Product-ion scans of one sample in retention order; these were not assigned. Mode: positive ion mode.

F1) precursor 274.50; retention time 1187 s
MAJOR: 149.0214 | MODERATE: 150.0250 | MINOR: 57.0689,71.0847,72.0789,74.0955,121.0267,149.0920,151.0275,201.0452,205.0853,251.1991,256.2977,270.2753

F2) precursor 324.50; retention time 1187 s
MAJOR: 300.3545,304.3003,317.1137 | MODERATE: 91.0549,147.0798,181.0839,186.2212,283.2664,301.1407,305.3077,312.3459,317.2139,319.2778,321.2463

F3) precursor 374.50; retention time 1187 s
MAJOR: 149.0235,331.2675,349.2750,361.2677,371.1050,371.2983 | MODERATE: 267.0013,319.2652,347.2657,355.2712,358.3728,359.1933,363.3091,365.2783

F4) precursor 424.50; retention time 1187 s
MAJOR: 221.1490,383.2902,387.3213,389.3416,391.3180,393.3115,397.3005,401.3184,403.3226,411.3217,413.3389,414.3277,419.3108,421.3306

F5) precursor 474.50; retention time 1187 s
MAJOR: 223.1683,341.0169,413.3385,427.3172,429.3344,431.3459,441.3203,445.1187,445.3327,447.3438,459.3050,461.3200,463.3395,465.3522

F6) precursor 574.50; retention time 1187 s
MAJOR: 519.3996,562.3225,567.3307,568.3333 | MODERATE: 501.3930,520.4077,551.3807,555.3514,559.3947,563.3246,564.3399,565.3552,569.3287,571.3408

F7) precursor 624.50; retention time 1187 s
MAJOR: 355.0677,610.1832,611.1859,611.3566,612.1778,612.3543,613.3557,617.4049 | MODERATE: 221.0836,281.0484,356.0698,613.1909,618.4391,619.4064

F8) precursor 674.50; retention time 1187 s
MAJOR: 655.3788,656.4951 | MODERATE: 429.0888,656.3786,657.3867,657.4971,658.5026,661.3976,661.4603,662.4363,663.4185,664.4509,666.4713,667.4530

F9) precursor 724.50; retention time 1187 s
MAJOR: 701.4073,702.4178,705.4684,707.4045,711.4626,722.5057 | MODERATE: 184.0738,687.4268,709.4331,710.4449,713.3840,714.4902,716.4762,719.4894

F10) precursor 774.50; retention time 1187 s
MAJOR: 639.2016,750.4875,754.4825,757.4419,758.2171,760.2221,762.5416,763.4431,766.5322,768.3698 | MODERATE: 759.2249,760.4276,761.6030,767.5357

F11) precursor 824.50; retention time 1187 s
MAJOR: 810.5734,811.5501,814.5799,815.6999,820.6122,821.6030 | MODERATE: 355.0821,561.3234,807.5072,809.5375,810.4752,812.6075,813.4537,818.5445

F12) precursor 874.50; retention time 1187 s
MAJOR: 648.4771,652.5081,660.4212,710.4760,854.5781,855.5615,863.5219,864.6017,866.6132,868.4674,868.6031,869.5554,870.5588,874.5067

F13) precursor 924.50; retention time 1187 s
MAJOR: 562.3411,872.2643,888.2497,902.4583,905.9367,906.2674,908.2394,908.2931,908.6635,910.4485,920.6551,920.8151,921.4738,922.0046

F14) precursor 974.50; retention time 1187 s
MAJOR: 501.3017,531.2367,562.3331,888.2292,952.6140,953.4892,960.4745,961.0921,961.5909,963.5737,964.1476,966.5506,966.7318,972.5530

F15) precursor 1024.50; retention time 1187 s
MAJOR: 563.2695,565.2871,1000.7027,1001.6808,1006.4830,1008.7700,1016.8966,1017.5129,1017.6278,1019.6145,1021.5427,1021.6257,1021.7441,1022.6246

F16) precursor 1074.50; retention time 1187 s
MAJOR: 298.3430,563.3413,1053.6071,1055.8210,1056.7281,1059.6085,1059.6775,1061.5918,1062.4495,1062.7219,1066.5239,1066.7208,1069.5015,1072.7368

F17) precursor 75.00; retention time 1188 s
MAJOR: 59.0482 | MODERATE: 53.0013,58.0304,60.0494,61.0269,69.0432 | MINOR: 50.0145,51.0220,53.0373,58.0652,60.0812,65.0369,70.0643,72.0817

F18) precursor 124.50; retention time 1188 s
MAJOR: 58.0657,59.0491,65.0391,73.0650,118.0858,121.0284 | MODERATE: 59.0732,72.0803,77.0377,91.0546,93.0599,108.0790,114.0909,122.0978

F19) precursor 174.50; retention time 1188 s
MAJOR: 149.0216,158.1522 | MODERATE: 73.0638,102.0895,105.0682,107.0796,115.0516,121.0264,135.0434,135.1010,157.0871,158.0952,159.1555,162.1134

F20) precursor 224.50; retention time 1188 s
MAJOR: 149.0229,205.1594 | MODERATE: 91.0541,93.0684,121.0986,129.0692,133.0981,145.1026,159.0661,163.1470,206.1631,207.1680,217.1079,220.1807

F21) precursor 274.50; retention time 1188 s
MAJOR: 149.0235 | MODERATE: 150.0260 | MINOR: 57.0700,58.0661,60.0803,71.0857,72.0797,74.0960,121.0275,151.0277,201.0444,205.0864,256.3017,270.2827

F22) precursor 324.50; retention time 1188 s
MAJOR: 186.2215,300.3557,301.1428,304.3037,317.1154 | MODERATE: 147.0801,181.0852,279.2299,281.2446,295.2315,307.2408,311.2530,312.3305,317.2235

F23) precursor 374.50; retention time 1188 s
MAJOR: 149.0221,331.2622,349.2756,358.3683,365.2686,371.2928 | MODERATE: 227.1278,266.9990,319.2636,329.2483,332.2669,335.2768,347.2623,355.0701

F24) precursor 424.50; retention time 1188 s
MAJOR: 271.1538,387.3203,389.3295,391.3195,397.2974,401.3135,403.3200,409.3010,411.3268,413.3407,414.3306,415.3012,419.3155,421.3278

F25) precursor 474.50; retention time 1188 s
MAJOR: 223.1673,341.0184,391.3375,413.3356,427.3158,429.3318,431.3483,441.3185,445.1190,445.3323,447.3455,461.3214,463.3372,465.3522

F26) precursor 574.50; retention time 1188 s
MAJOR: 562.3262,567.3299,568.3288 | MODERATE: 519.4017,520.4069,551.3799,555.3668,557.3770,559.3959,563.3204,564.3336,565.3483,569.3385,571.3400

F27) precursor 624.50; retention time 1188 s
MAJOR: 355.0717,610.1857,611.1857,611.3549,612.3593,617.4160 | MODERATE: 221.0841,356.0717,605.4135,612.1827,613.1904,613.3536,618.4252,621.4169

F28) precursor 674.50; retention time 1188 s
MAJOR: 655.3726,656.3815,656.4913,657.4922,661.4138 | MODERATE: 429.0870,657.3660,658.4952,659.3780,662.3980,663.4304,665.4283,666.4533,667.4564

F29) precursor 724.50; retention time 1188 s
MAJOR: 701.3934,704.4059,705.4363,709.4292,722.5050 | MODERATE: 184.0745,702.5223,707.4066,708.3716,710.4233,713.3884,715.1239,719.5395,720.4699

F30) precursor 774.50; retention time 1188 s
MAJOR: 750.4943,758.2183,759.2228,760.2144,766.5282,772.5174 | MODERATE: 184.0762,755.4819,756.4871,757.4216,759.4892,762.2314,769.4644,770.4833

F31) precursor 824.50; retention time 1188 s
MAJOR: 800.6351,804.4077,805.4232,809.4920,810.5618,811.5602,812.5936,820.5908,821.6009 | MODERATE: 801.3389,806.5280,813.5292,815.0256,822.5582

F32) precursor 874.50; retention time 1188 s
MAJOR: 851.0167,853.4587,854.5961,855.5532,856.9456,862.5209,863.4763,863.5842,864.5336,864.6093,868.0846,868.8254,871.5201,874.5009

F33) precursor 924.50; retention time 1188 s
MAJOR: 694.3767,752.3412,870.2413,900.5588,902.5252,903.4337,903.5211,906.2385,908.6498,913.6083,916.5202,920.6628,922.0107,922.6616

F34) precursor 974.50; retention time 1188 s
MAJOR: 505.3465,523.3184,950.6350,952.5333,957.5653,957.6439,958.1744,958.6099,960.6105,961.5615,964.6082,965.4741,969.5341,972.6235

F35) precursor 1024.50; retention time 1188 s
MAJOR: 562.3232,962.1572,1000.6893,1002.5945,1007.5048,1008.8635,1011.7068,1013.5574,1014.4775,1017.6384,1018.6711,1020.5147,1020.6469,1021.6107

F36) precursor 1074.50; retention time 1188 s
MAJOR: 562.3247,597.2142,1046.9723,1053.6035,1056.6202,1061.3544,1061.6766,1062.4514,1063.4465,1063.8616,1068.6610,1069.5966,1071.6432,1074.5116

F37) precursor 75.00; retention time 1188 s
MAJOR: 59.0484 | MODERATE: 53.0012,53.0377,60.0455,61.0275,69.0441 | MINOR: 58.0273,58.0683,60.0800,67.0542,70.0637,72.0437,72.0810,73.0650

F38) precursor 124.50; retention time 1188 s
MAJOR: 58.0638,59.0482,65.0378,118.0846 | MODERATE: 59.0703,72.0790,73.0635,77.0379,79.0534,91.0543,93.0567,94.0609,121.0259,122.0937

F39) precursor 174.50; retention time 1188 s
MAJOR: 149.0204,158.1517 | MODERATE: 73.0630,77.0359,105.0668,115.0529,130.0578,135.0433,135.1001,139.1124,157.0838,158.0966,159.1540,162.1105

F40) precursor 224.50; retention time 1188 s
MAJOR: 149.0246,205.1595 | MODERATE: 79.0534,91.0543,93.0689,95.0853,129.0700,159.0686,175.1497,177.1267,206.1588,207.1682,217.1072,220.1832

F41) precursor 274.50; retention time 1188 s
MAJOR: 149.0241 | MODERATE: 150.0273 | MINOR: 57.0704,60.0802,74.0962,121.0280,151.0258,201.0467,205.0873,249.1855,255.1761,256.3000,269.2539,270.2824

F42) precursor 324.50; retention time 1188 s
MAJOR: 147.0803,281.2472,300.3518,301.1389,304.2990,317.1091 | MODERATE: 112.8957,186.2225,295.2268,299.2494,302.1451,305.2445,318.1186,321.2398

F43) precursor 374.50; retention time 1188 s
MAJOR: 149.0210,227.1276,319.2634,331.2617,349.2773,355.0710,358.3652 | MODERATE: 129.0536,163.0737,279.2271,355.2607,357.2757,365.2597,371.2957

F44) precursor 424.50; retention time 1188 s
MAJOR: 271.1579,385.3068,387.3240,391.2924,397.2971,401.3087,403.3203,411.3231,413.2715,413.3410,414.3286,415.3117,419.3198,421.3309

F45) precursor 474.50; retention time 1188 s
MAJOR: 341.0203,391.3412,413.3361,427.3230,429.3363,431.3486,441.3203,445.1196,445.3327,447.3436,461.3234,463.3426,464.3455,465.3541

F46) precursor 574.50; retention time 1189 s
MAJOR: 567.3265,568.3365 | MODERATE: 519.4066,550.6231,551.3235,551.3837,555.3657,557.3691,559.3912,560.3971,562.3225,563.3339,569.3259,571.3404

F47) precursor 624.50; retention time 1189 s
MAJOR: 355.0694,610.1827,611.1866,611.3565,612.1825,612.3558 | MODERATE: 221.0856,356.0692,606.4280,607.3731,613.1937,613.3430,617.4240,621.3966

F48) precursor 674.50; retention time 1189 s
MAJOR: 655.3794,656.4926,666.4652 | MODERATE: 157.1211,429.0884,656.3795,657.3796,657.4938,661.4202,662.4329,663.4296,664.4536,665.4528,667.4669

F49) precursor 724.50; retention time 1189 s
MAJOR: 722.5041 | MODERATE: 700.3929,701.3935,701.4417,703.4849,704.4259,705.3646,705.4865,706.4806,709.4062,709.4910,711.2900,714.4092,719.3833

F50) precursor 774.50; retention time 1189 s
MAJOR: 184.0714,221.0859,281.0453,429.0831,753.4666,758.2177,759.2137,760.2267,762.2300,766.5330,767.5061,768.5139,769.4886,770.4984

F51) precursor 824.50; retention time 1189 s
MAJOR: 804.4443,804.5638,805.4557,809.4510,810.5362,811.5161,813.5036,814.4006,814.5578,820.5987,821.5886,822.5794 | MODERATE: 810.4658,812.6166

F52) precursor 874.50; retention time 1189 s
MAJOR: 852.4694,856.4600,856.5784,858.5568,859.4686,863.4791,864.6592,865.6043,866.1639,866.5345,867.5341,868.5312,869.5481,871.5357

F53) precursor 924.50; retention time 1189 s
MAJOR: 768.3019,824.2836,886.2459,903.5192,904.5441,906.2715,910.9004,912.5997,917.5353,921.3472,921.6051,921.9869,922.1619,922.6215

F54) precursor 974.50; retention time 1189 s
MAJOR: 112.8959,768.3223,952.5844,952.8445,955.5646,956.1343,956.5332,957.5988,960.9249,966.7034,968.5606,971.0084,971.4529,971.5046

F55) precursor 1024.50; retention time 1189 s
MAJOR: 531.2271,1003.6272,1006.3207,1006.7119,1009.5406,1010.0891,1011.5438,1013.4761,1014.6274,1015.6072,1017.6279,1018.5853,1018.6502,1022.6003

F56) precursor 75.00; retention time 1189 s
MAJOR: 59.0503 | MODERATE: 53.0029,53.0394,60.0531,61.0300,69.0456,70.0664 | MINOR: 56.0494,58.0280,58.0660,60.0816,67.0543,72.0805,73.0761

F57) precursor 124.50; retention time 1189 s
MAJOR: 58.0646,59.0483,65.0377,72.0800,73.0641,91.0528,118.0854,121.0306 | MODERATE: 59.0710,77.0373,93.0577,106.0647,107.0724,108.0773

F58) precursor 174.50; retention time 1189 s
MAJOR: 135.0458,149.0247,158.1558 | MODERATE: 73.0661,79.0558,91.0544,93.0674,105.0704,107.0503,117.0658,135.1005,157.0884,158.0996,163.0419

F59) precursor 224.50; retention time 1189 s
MAJOR: 149.0243,205.1594 | MODERATE: 91.0534,93.0685,129.0691,159.0670,163.1493,177.0567,205.0762,206.1659,207.1709,217.1070,219.1752,220.1832

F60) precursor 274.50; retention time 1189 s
MAJOR: 149.0229 | MODERATE: 150.0266 | MINOR: 57.0698,60.0812,71.0853,74.0964,121.0280,133.1001,201.0479,205.0864,251.1942,255.1770,256.2979,270.2858

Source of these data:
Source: Homo sapiens
Mass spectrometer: TripleTOF 5600+
Sample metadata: method: SWATH positive mode; material: serum; clinical group: NASH with hepatocellular carcinoma
Project: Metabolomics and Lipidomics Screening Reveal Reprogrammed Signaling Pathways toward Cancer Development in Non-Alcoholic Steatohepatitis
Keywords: NASH, HCC, Cancer, Metabolomics
